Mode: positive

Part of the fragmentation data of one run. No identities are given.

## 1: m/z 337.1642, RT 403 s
Intense [>50%] | 319.153; 337.163
Moderate [15-50%] | 107.085; 119.085; 133.101; 145.101; 171.117; 199.111; 213.127; 217.122; 231.137; 245.153; 259.132; 273.148; 291.159; 291.215; 301.143; 319.216

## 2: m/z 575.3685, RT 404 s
Intense [>50%] | 575.370
Moderate [15-50%] | 539.348; 557.358
Faint [<15%] | 79.054; 95.049; 107.086; 109.065; 119.086; 121.065; 135.081; 157.102; 159.080; 161.096; 166.123; 177.092; 244.170; 521.342; 557.225

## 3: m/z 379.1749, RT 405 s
Intense [>50%] | 379.173
Moderate [15-50%] | 93.070; 107.085; 109.065; 119.086; 157.101; 171.117; 255.137; 269.153; 287.164; 297.148; 301.142; 315.159; 319.154; 333.170; 343.154; 361.163; 361.203

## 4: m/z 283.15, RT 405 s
Intense [>50%] | 107.085; 113.060; 181.086; 205.122; 219.138; 223.131; 265.143
Moderate [15-50%] | 121.101; 123.080; 159.117; 161.096; 163.112; 181.122; 189.091; 191.107; 205.086; 247.132; 283.154

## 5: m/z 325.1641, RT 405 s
Intense [>50%] | 109.065; 127.075; 154.123; 159.117; 171.149; 173.096; 187.111; 229.122; 233.117; 247.133; 261.148; 275.127; 279.159; 289.143; 293.137; 307.153; 325.163
Moderate [15-50%] | 308.156

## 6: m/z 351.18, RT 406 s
Intense [>50%] | 287.164; 315.158; 333.169; 351.180
Moderate [15-50%] | 107.085; 119.086; 133.101; 157.101; 159.117; 171.117; 187.112; 213.127; 217.122; 231.137; 245.153; 259.132; 273.148; 305.174

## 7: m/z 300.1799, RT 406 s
Intense [>50%] | 265.143; 283.153
Moderate [15-50%] | 181.086; 223.133; 225.112
Faint [<15%] | 107.085; 111.080; 113.060; 123.080; 125.096; 153.091; 165.091; 177.127; 181.122; 205.122; 207.101; 219.138; 247.133

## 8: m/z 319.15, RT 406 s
Intense [>50%] | 319.153
Moderate [15-50%] | 107.085; 119.086; 145.101; 149.096; 157.101; 159.117; 171.117; 199.112; 213.127; 227.143; 255.137; 259.131; 273.148; 283.133; 283.169; 301.143; 301.179

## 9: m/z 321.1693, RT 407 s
Intense [>50%] | 303.159; 321.169
Moderate [15-50%] | 107.085; 109.065; 123.080; 133.101; 137.096; 145.101; 157.101; 159.117; 187.112; 201.127; 215.143; 243.138; 257.153; 261.148; 275.164; 285.148

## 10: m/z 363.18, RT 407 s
Intense [>50%] | 299.163; 345.170; 363.179
Moderate [15-50%] | 95.049; 107.085; 109.065; 119.085; 157.101; 171.116; 197.132; 239.143; 243.138; 257.154; 271.169; 281.153; 285.148; 317.175; 327.159

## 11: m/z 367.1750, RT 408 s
Intense [>50%] | 171.117; 229.122; 243.137; 285.148; 289.143; 303.159; 331.153; 349.165; 367.174
Moderate [15-50%] | 107.085; 119.085; 157.101; 201.090; 201.127; 247.132; 257.153; 317.138; 350.167

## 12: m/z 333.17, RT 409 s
Intense [>50%] | 315.158; 333.169
Moderate [15-50%] | 107.085; 109.065; 119.086; 145.101; 157.101; 169.103; 170.108; 171.117; 213.127; 248.131; 249.134; 255.138; 269.153; 273.149; 287.164; 297.148

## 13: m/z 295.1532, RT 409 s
Intense [>50%] | 231.138; 277.143; 295.153
Moderate [15-50%] | 105.070; 111.044; 121.101; 145.101; 148.112; 171.117; 175.112; 189.127; 191.106; 203.106; 217.122; 235.132; 249.148; 259.134; 263.129

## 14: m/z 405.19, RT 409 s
Intense [>50%] | 405.190
Moderate [15-50%] | 107.085; 109.065; 119.086; 135.080; 145.101; 147.080; 157.101; 161.096; 171.117; 341.175; 359.185; 369.166; 387.178
Faint [<15%] | 105.070; 151.076; 281.153; 323.164

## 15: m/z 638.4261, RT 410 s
Intense [>50%] | 140.107; 638.427
Moderate [15-50%] | 606.400
Faint [<15%] | 122.096; 588.388; 620.413

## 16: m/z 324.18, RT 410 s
Intense [>50%] | 261.148; 307.153
Moderate [15-50%] | 121.101; 243.138; 289.143; 324.182
Faint [<15%] | 109.101; 145.101; 151.039; 215.143; 217.158; 271.134; 271.168; 289.179; 292.118; 292.154; 306.173; 307.188

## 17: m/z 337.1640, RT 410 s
Intense [>50%] | 273.148; 319.153; 337.163
Moderate [15-50%] | 107.086; 119.085; 157.101; 159.117; 171.117; 199.111; 213.128; 217.122; 227.142; 231.138; 245.153; 259.132; 291.158; 301.143; 319.190

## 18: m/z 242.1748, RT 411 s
Intense [>50%] | 181.122
Moderate [15-50%] | 111.044; 163.112
Faint [<15%] | 93.070; 95.085; 107.086; 109.065; 125.060; 135.080; 135.117; 140.118; 145.101; 153.127; 154.134; 155.106; 206.154; 224.165; 242.171

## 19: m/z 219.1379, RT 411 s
Intense [>50%] | 177.091; 219.138
Moderate [15-50%] | 163.075; 164.083
Faint [<15%] | 121.065; 131.085; 135.044; 135.080; 145.101; 149.060; 149.096; 159.080; 159.117; 173.096; 173.132; 191.106; 201.090

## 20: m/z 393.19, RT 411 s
Intense [>50%] | 79.054; 91.054; 93.070; 105.070; 119.085; 131.085; 329.175; 375.181
Moderate [15-50%] | 81.070; 107.085; 117.070; 133.101; 145.101; 161.096; 187.112; 269.153; 315.158; 357.170

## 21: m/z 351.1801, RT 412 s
Intense [>50%] | 165.091; 287.164; 315.158; 333.169; 351.178
Moderate [15-50%] | 95.049; 107.085; 119.085; 123.080; 133.101; 157.101; 159.117; 161.096; 171.116; 227.142; 269.153; 273.148; 305.174

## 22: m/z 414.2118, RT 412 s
Intense [>50%] | 165.091; 183.102
Moderate [15-50%] | 83.049; 95.049; 95.085; 97.065; 107.085; 109.065; 123.080; 125.060; 137.096; 139.112; 143.070; 201.111; 207.101; 214.143; 303.194; 379.177

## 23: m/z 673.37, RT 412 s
Intense [>50%] | 673.370
Moderate [15-50%] | 176.107; 585.353
Faint [<15%] | 105.070; 135.068; 177.115; 206.118; 234.114

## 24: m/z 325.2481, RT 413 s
Intense [>50%] | 261.148; 273.184; 289.143; 290.211; 307.153
Moderate [15-50%] | 81.070; 95.085; 107.085; 109.065; 119.085; 133.101; 145.101; 147.117; 159.117; 161.096; 175.112; 247.132; 255.174

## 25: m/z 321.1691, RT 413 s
Intense [>50%] | 303.158; 321.169
Moderate [15-50%] | 109.065; 119.085; 123.080; 139.075; 145.101; 159.117; 161.096; 173.096; 175.112; 187.111; 201.127; 243.137; 257.153; 261.149; 275.164; 285.148

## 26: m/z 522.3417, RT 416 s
Intense [>50%] | 110.096; 522.342
Moderate [15-50%] | 434.326; 504.332
Faint [<15%] | 81.034; 81.070; 91.054; 93.070; 95.086; 105.070; 107.085; 109.065; 133.101; 150.127; 151.075; 165.091; 416.315; 486.320

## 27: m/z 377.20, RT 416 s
Intense [>50%] | 377.195
Moderate [15-50%] | 81.070; 93.070; 99.080; 109.065; 119.086; 145.101; 149.096; 157.102; 183.116; 211.112; 285.148; 299.164; 313.179; 331.153; 341.175; 359.148; 359.185

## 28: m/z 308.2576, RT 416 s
Intense [>50%] | 240.196; 308.257
Moderate [15-50%] | 104.070; 116.070; 170.117; 172.133; 238.180
Faint [<15%] | 86.060; 87.044; 98.060; 102.055; 166.159; 182.154; 184.133; 273.148; 290.179; 290.245; 291.158

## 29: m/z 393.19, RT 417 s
Intense [>50%] | 393.190
Moderate [15-50%] | 95.049; 107.085; 109.065; 119.085; 133.101; 157.101; 171.117; 241.122; 255.138; 269.153; 297.148; 311.164; 315.159; 329.174; 347.186; 357.169; 375.179

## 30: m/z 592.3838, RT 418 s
Intense [>50%] | 140.107; 592.384
Faint [<15%] | 122.096; 514.352; 532.362; 556.363; 574.373
